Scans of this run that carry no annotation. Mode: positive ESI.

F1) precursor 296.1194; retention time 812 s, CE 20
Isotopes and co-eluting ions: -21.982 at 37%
ProductMz | RelativeIntensity
50.9167 | 10000
62.9963 | 10000
100.9717 | 10000
129.8812 | 10000
178.8284 | 10000
195.0272 | 10000
210.7948 | 10000
217.9119 | 10000
240.7594 | 10000
243.2950 | 10000
276.3004 | 10000

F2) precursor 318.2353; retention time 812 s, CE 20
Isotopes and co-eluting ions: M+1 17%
ProductMz | RelativeIntensity
51.9900 | 469
74.9074 | 469
75.8941 | 469
123.1129 | 1979
125.8628 | 469
247.9456 | 469
250.7153 | 469
318.2344 | 10000

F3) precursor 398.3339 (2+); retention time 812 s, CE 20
ProductMz | RelativeIntensity
41.0377 | 2325
43.0543 | 1860
45.0339 | 7534
53.0377 | 3303
56.0489 | 2233
56.0642 | 1814
57.0710 | 2744
60.0795 | 1675
61.0385 | 2698
69.0675 | 1442
71.0846 | 7676
92.0570 | 2186
133.0837 | 7676
166.0931 | 1768
184.0695 | 10000
195.0070 | 1302
222.0171 | 977
231.9135 | 1860
262.2498 | 3162
264.2636 | 7021
265.2701 | 977
311.2922 | 837
318.1046 | 1209
318.1393 | 1256
355.1732 | 419
368.4166 | 1395
383.0178 | 419
406.0771 | 419
414.2257 | 419
454.8143 | 419
470.8002 | 419
483.1297 | 419
513.5781 | 419
531.5963 | 419
695.5411 | 2094
753.9942 | 744

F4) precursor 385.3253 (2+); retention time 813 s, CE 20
ProductMz | RelativeIntensity
43.0529 | 3960
44.3597 | 891
50.2249 | 891
50.6681 | 891
53.0022 | 3960
54.5688 | 891
58.0725 | 5146
75.5986 | 891
81.7880 | 891
88.4010 | 891
99.6463 | 891
99.8472 | 891
111.8871 | 891
124.9965 | 5249
135.0014 | 4753
167.4186 | 891
184.0667 | 10000
184.0807 | 1980
200.0415 | 891
203.6522 | 891
234.5639 | 891
236.2401 | 4653
250.2499 | 3665
262.2456 | 8218
280.6886 | 891
397.4672 | 891
405.7731 | 891
415.3781 | 891
415.4806 | 891
427.2499 | 891
433.1962 | 891
454.8344 | 891
463.0940 | 891
469.9071 | 891
483.7310 | 891
491.9863 | 891

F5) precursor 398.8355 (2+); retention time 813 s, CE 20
ProductMz | RelativeIntensity
41.0379 | 6577
43.0564 | 3242
45.0331 | 10000
52.4102 | 405
57.0698 | 3965
59.0313 | 405
60.0784 | 3064
61.0553 | 811
63.6090 | 405
65.7018 | 405
71.0844 | 1396
77.0045 | 405
77.0386 | 1757
85.2552 | 405
93.0667 | 1937
100.4102 | 405
100.8044 | 405
124.9981 | 1351
127.9183 | 405
136.9281 | 1306
184.0697 | 9507
185.0738 | 1982
262.2480 | 405
264.2627 | 4956
272.1470 | 3064
301.9803 | 405
316.0924 | 901
318.1049 | 3828
319.1011 | 2388
321.2022 | 1621
388.3859 | 1577
400.3735 | 1621
419.1537 | 405
430.7657 | 405
509.6852 | 405
636.3978 | 2162

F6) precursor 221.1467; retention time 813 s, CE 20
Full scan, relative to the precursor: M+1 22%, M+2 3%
ProductMz | RelativeIntensity
47.9576 | 1451
55.9322 | 10000
65.0382 | 4355
70.0284 | 1451
128.9764 | 1451
135.9423 | 5806
149.1001 | 1613
155.8586 | 1451
221.1488 | 6611

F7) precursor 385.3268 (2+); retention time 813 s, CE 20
ProductMz | RelativeIntensity
41.0308 | 671
41.0371 | 3508
43.4195 | 671
43.5076 | 3433
47.3068 | 671
53.0377 | 4329
57.0697 | 3657
57.9160 | 671
61.0554 | 671
67.0513 | 4478
85.4004 | 671
114.2956 | 671
125.6918 | 671
132.2744 | 671
176.8268 | 671
177.3225 | 671
177.8587 | 671
184.0713 | 6270
198.4796 | 671
199.5439 | 671
200.0993 | 671
225.8411 | 671
242.3301 | 671
262.8898 | 671
264.2633 | 10000
264.3648 | 671
274.9931 | 671
287.4008 | 671
292.8944 | 671
311.1850 | 2686
325.1368 | 2164
349.1973 | 3284
355.3687 | 671
358.1474 | 671
363.4016 | 671
401.5354 | 671

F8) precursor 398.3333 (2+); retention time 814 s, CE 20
ProductMz | RelativeIntensity
41.0369 | 1483
41.0477 | 1661
43.0534 | 1454
45.0327 | 10000
55.0528 | 1661
57.0686 | 2791
67.0410 | 1899
69.0683 | 2255
103.8650 | 297
112.0730 | 1958
124.9948 | 3235
127.1463 | 891
133.0997 | 1098
135.1132 | 1068
170.4871 | 297
184.0697 | 1989
209.9615 | 623
226.9194 | 1454
227.1279 | 1276
239.0213 | 742
243.1430 | 950
262.2507 | 1216
264.2664 | 5728
264.3107 | 891
265.2700 | 2078
271.1493 | 1454
299.2571 | 1246
308.8305 | 267
318.1061 | 2433
320.1068 | 1692
320.2391 | 297
323.7787 | 267
358.2905 | 1216
371.2393 | 1365
400.3645 | 920
445.8224 | 267

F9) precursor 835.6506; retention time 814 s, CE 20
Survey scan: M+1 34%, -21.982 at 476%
ProductMz | RelativeIntensity
124.9971 | 1837
146.9766 | 3333
181.0234 | 3333
184.0705 | 9458
226.9506 | 2449
236.2305 | 2585
334.2354 | 2654
341.3088 | 1565
397.3537 | 2925
493.1996 | 1973
553.2801 | 2722
573.5482 | 1565
575.8352 | 1837
576.5300 | 1769
577.5120 | 1769
599.4830 | 4219
605.5405 | 5239
613.5927 | 1769
630.5461 | 2585
650.5781 | 2654
651.4926 | 2449
651.5229 | 6528
651.5679 | 2993
652.5231 | 4421
652.5906 | 9048
653.5469 | 2925
653.5919 | 3606
654.5449 | 2722
708.2454 | 1769
774.5541 | 2177
776.5901 | 3401
782.5698 | 1904
812.5661 | 2993
828.2369 | 4695
833.6368 | 1837
835.6480 | 10000

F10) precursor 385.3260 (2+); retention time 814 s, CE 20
ProductMz | RelativeIntensity
40.6151 | 909
44.0486 | 4749
52.7179 | 909
53.0370 | 2930
55.0520 | 2122
58.6455 | 909
60.2573 | 909
61.0383 | 5654
70.5503 | 909
74.3791 | 909
78.7437 | 909
86.3062 | 909
125.0006 | 2020
133.1014 | 3333
137.0923 | 2020
171.0331 | 4041
184.0706 | 10000
223.0957 | 6465
250.2522 | 4343
253.6605 | 909
260.2037 | 3435
262.2501 | 3838
263.2593 | 4646
264.2633 | 2424
264.2875 | 3940
304.3666 | 909
314.2066 | 3838
340.3437 | 5254
368.2935 | 2122
371.9848 | 909
407.1154 | 1515
419.4627 | 909
425.7957 | 909
432.0193 | 909
462.0190 | 909
486.8680 | 909

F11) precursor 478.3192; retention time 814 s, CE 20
ProductMz | RelativeIntensity
45.0256 | 5913
63.9705 | 1267
78.0674 | 1267
86.0939 | 1267
105.0670 | 6055
128.9889 | 1267
148.8479 | 1267
183.8998 | 1267
245.2824 | 1267
301.9814 | 1831
304.0161 | 5352
307.2770 | 3381
333.0984 | 1267
336.0389 | 4365
337.2729 | 10000
338.2731 | 7324
349.1386 | 1267
395.1330 | 5068
411.4761 | 1267
421.0288 | 4226
478.3231 | 5068

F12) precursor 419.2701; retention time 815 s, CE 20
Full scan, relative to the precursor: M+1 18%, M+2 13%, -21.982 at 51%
ProductMz | RelativeIntensity
110.0689 | 1637
124.9969 | 1727
136.0459 | 1727
140.9828 | 1455
147.1135 | 1500
163.0751 | 2228
169.8062 | 1318
174.0725 | 409
184.0699 | 1954
194.8604 | 409
211.1463 | 409
231.2538 | 409
233.0307 | 409
278.7407 | 409
281.0440 | 2410
284.2333 | 1227
295.3473 | 409
300.9323 | 409
338.0969 | 409
350.1085 | 409
374.3165 | 409
411.2694 | 1455
419.2719 | 10000

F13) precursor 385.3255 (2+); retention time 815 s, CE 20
ProductMz | RelativeIntensity
41.0374 | 5254
43.0547 | 7515
44.0131 | 2373
47.4680 | 508
52.1443 | 508
55.7548 | 508
56.0567 | 4067
57.0696 | 2598
57.0759 | 1864
66.3173 | 508
72.0019 | 508
80.8808 | 508
86.8679 | 508
100.0688 | 508
117.1207 | 508
164.9810 | 2598
166.5737 | 508
178.8620 | 508
184.0700 | 10000
218.1250 | 2485
236.2342 | 5933
250.2448 | 2429
264.2682 | 4294
315.7072 | 508
319.1698 | 678
348.1520 | 2317
356.2610 | 2542
387.2782 | 1752
404.7859 | 508
426.9380 | 508
432.3591 | 508
448.2682 | 508
451.4953 | 508
498.6879 | 2485
586.5707 | 1978
601.1636 | 1752

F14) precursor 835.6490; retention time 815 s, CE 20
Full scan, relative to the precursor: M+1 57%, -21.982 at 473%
ProductMz | RelativeIntensity
184.0697 | 2500
224.0991 | 2244
251.1216 | 2179
252.2631 | 3333
395.2666 | 1282
408.3442 | 1923
471.1210 | 2372
491.2650 | 1987
506.3452 | 3655
552.2537 | 1410
605.5300 | 2756
612.1920 | 1025
626.5116 | 2307
630.6146 | 1731
650.5103 | 1346
650.6555 | 1859
651.5280 | 6152
652.5258 | 1282
652.5856 | 4424
652.6160 | 1282
653.5936 | 4680
654.5864 | 2949
664.4545 | 897
685.0179 | 1282
775.1600 | 1346
776.5860 | 1923
778.5262 | 1794
778.5977 | 3525
781.5548 | 1410
789.5316 | 1538
793.2217 | 1154
800.1155 | 897
800.8959 | 897
833.5649 | 2307
833.6011 | 1154
835.6543 | 10000

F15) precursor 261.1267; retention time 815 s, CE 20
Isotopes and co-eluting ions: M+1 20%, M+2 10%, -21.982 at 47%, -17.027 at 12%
ProductMz | RelativeIntensity
46.0630 | 4724
104.8717 | 1099
111.1435 | 989
136.1184 | 3076
153.0499 | 3735
200.0593 | 989
231.8182 | 989
233.1794 | 989
253.8157 | 989
261.1280 | 10000

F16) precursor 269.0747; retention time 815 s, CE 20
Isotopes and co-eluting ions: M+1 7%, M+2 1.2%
ProductMz | RelativeIntensity
45.0322 | 10000
55.0517 | 6445
57.9986 | 2500
129.1728 | 1184
131.0337 | 1184
226.2878 | 1184
249.2690 | 1184

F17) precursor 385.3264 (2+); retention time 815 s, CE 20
ProductMz | RelativeIntensity
41.0376 | 1836
43.8836 | 570
44.9783 | 4558
54.5201 | 570
55.0531 | 2532
56.3668 | 570
57.0693 | 5317
59.0482 | 1456
67.0526 | 2595
78.9587 | 570
79.1683 | 570
80.9260 | 570
113.9883 | 570
114.7380 | 570
129.8597 | 570
148.3306 | 570
170.1794 | 570
175.0362 | 2849
175.0526 | 1140
184.0703 | 10000
184.8580 | 570
258.2773 | 570
269.8670 | 570
279.4313 | 570
305.1349 | 570
308.4388 | 2025
308.5930 | 570
308.6758 | 570
318.9634 | 570
319.2446 | 2279
335.6448 | 570
361.7555 | 570
411.7152 | 570
428.3357 | 570
446.3161 | 2532
466.4791 | 570

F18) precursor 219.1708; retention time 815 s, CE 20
ProductMz | RelativeIntensity
49.9313 | 978
63.0387 | 978
65.0371 | 8262
93.0681 | 5977
133.8299 | 978
141.0672 | 10000
142.1746 | 978
147.1173 | 3044
161.0933 | 3586
203.1411 | 4238

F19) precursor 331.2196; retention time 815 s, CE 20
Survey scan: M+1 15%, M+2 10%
ProductMz | RelativeIntensity
131.8265 | 738
213.2206 | 738
287.3448 | 738
290.2188 | 738
331.2168 | 10000

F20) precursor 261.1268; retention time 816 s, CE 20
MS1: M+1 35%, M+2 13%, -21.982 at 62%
ProductMz | RelativeIntensity
66.0769 | 1731
80.0686 | 1731
122.9719 | 1731
145.9171 | 1731
163.1088 | 7310
165.1769 | 1731
205.1645 | 1731
206.0931 | 1731
229.1909 | 1731
233.8976 | 1731
261.1263 | 10000

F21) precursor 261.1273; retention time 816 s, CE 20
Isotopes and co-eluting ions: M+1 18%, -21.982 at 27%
ProductMz | RelativeIntensity
43.9586 | 720
117.9403 | 720
182.1265 | 720
193.1310 | 720
242.1124 | 720
261.1276 | 10000

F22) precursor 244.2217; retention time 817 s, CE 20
ProductMz | RelativeIntensity
41.0379 | 9243
44.5274 | 756
45.0330 | 4790
48.9191 | 756
57.0703 | 10000
62.0599 | 7563
78.4678 | 756
82.6930 | 756
89.2779 | 756
92.4902 | 756
124.4017 | 756
152.0558 | 4453
158.9386 | 756
163.9510 | 756
166.0122 | 756
192.8694 | 4370
213.1862 | 756

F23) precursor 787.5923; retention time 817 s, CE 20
ProductMz | RelativeIntensity
124.9982 | 334
184.0701 | 10000
185.0747 | 552
248.8491 | 113
604.5373 | 164
605.5380 | 262
785.5807 | 185
785.6446 | 286
787.5898 | 960

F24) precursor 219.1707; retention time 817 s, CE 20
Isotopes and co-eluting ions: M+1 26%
ProductMz | RelativeIntensity
46.0238 | 763
53.0381 | 3052
53.0473 | 1780
72.9546 | 763
91.0566 | 4661
109.0097 | 763
119.0817 | 4238
131.0464 | 3135
141.0972 | 763
142.9797 | 4067
173.0948 | 3899
203.1409 | 10000
215.8681 | 763
219.1705 | 8477

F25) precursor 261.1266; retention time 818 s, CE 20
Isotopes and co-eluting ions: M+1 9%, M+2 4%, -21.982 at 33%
ProductMz | RelativeIntensity
44.0358 | 826
53.9598 | 826
85.0348 | 826
134.9706 | 3945
231.8038 | 826
261.1279 | 10000

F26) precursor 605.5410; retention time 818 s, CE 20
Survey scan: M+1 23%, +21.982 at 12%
ProductMz | RelativeIntensity
42.9310 | 523
55.0536 | 3721
62.8940 | 581
72.0898 | 2849
73.8919 | 523
90.9740 | 2384
193.1485 | 523
290.7465 | 523
291.1540 | 523
338.1316 | 523
354.0988 | 523
373.3137 | 523
389.0549 | 523
391.3835 | 523
407.0912 | 523
416.6829 | 523
485.1424 | 523
506.8322 | 1511
517.4250 | 523
603.5308 | 1919
605.5389 | 10000

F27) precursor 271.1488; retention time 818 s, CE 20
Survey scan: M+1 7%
ProductMz | RelativeIntensity
44.0484 | 10000
115.1154 | 1915
155.0840 | 9150
161.1273 | 8936
161.8847 | 1915
189.8728 | 1915
205.0700 | 1915
229.8601 | 1915
233.1986 | 1915
241.0204 | 1915
254.2487 | 4468

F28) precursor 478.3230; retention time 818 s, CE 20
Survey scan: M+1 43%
ProductMz | RelativeIntensity
49.0214 | 1406
57.0309 | 10000
178.9503 | 1406
184.0701 | 3906
193.9115 | 1406
217.1076 | 1406
218.0164 | 1406
228.9138 | 3281
236.2348 | 9844
240.1769 | 1406
242.9178 | 3906
256.9276 | 1406
268.9641 | 1406
284.8221 | 6406
289.1995 | 1406
306.2588 | 1562
337.1974 | 2344
337.2711 | 9219
337.8657 | 1406
338.2735 | 6406
346.1674 | 7500
435.3643 | 4688
446.9481 | 1406
459.7549 | 1406
465.7936 | 1406
467.7767 | 1406
475.5045 | 1406
478.3217 | 3281

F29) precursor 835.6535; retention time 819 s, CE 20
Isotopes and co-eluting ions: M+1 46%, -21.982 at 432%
ProductMz | RelativeIntensity
58.0719 | 1797
184.0707 | 7969
255.9859 | 2656
354.2961 | 3281
416.0696 | 3047
419.2495 | 2188
543.5346 | 2344
577.4085 | 2344
577.5153 | 5703
579.5148 | 2266
605.5351 | 1641
611.5820 | 1797
629.5285 | 3984
649.5165 | 1797
650.5850 | 4766
651.5259 | 9766
651.5735 | 2656
652.5904 | 10000
653.5472 | 1797
653.5964 | 3750
654.5926 | 5625
700.9884 | 1875
747.4660 | 1875
775.5685 | 1719
777.5795 | 1797
783.5673 | 2891
788.7812 | 2109
789.8003 | 2500
798.4121 | 2422
812.9918 | 2578
824.9003 | 3281
827.7883 | 1562
833.5768 | 3672
833.6321 | 2188
833.6586 | 1875
835.6499 | 8047

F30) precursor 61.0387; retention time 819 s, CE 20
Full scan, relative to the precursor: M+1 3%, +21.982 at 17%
ProductMz | RelativeIntensity
46.1102 | 10000
48.2836 | 10000
54.3114 | 10000
56.9987 | 10000
59.1546 | 10000

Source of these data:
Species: Homo sapiens
Acquired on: Bruker TIMS tof MS
Sample: extract: untreated raw urine; material: urine; chromatography: Reversed phase; Bruker Intensity Solo 1.8 C18-2 (2.1 × 100 mm 1.8 μm 90 Å); sample source: Urine; factor: Metabolite peak Area
Data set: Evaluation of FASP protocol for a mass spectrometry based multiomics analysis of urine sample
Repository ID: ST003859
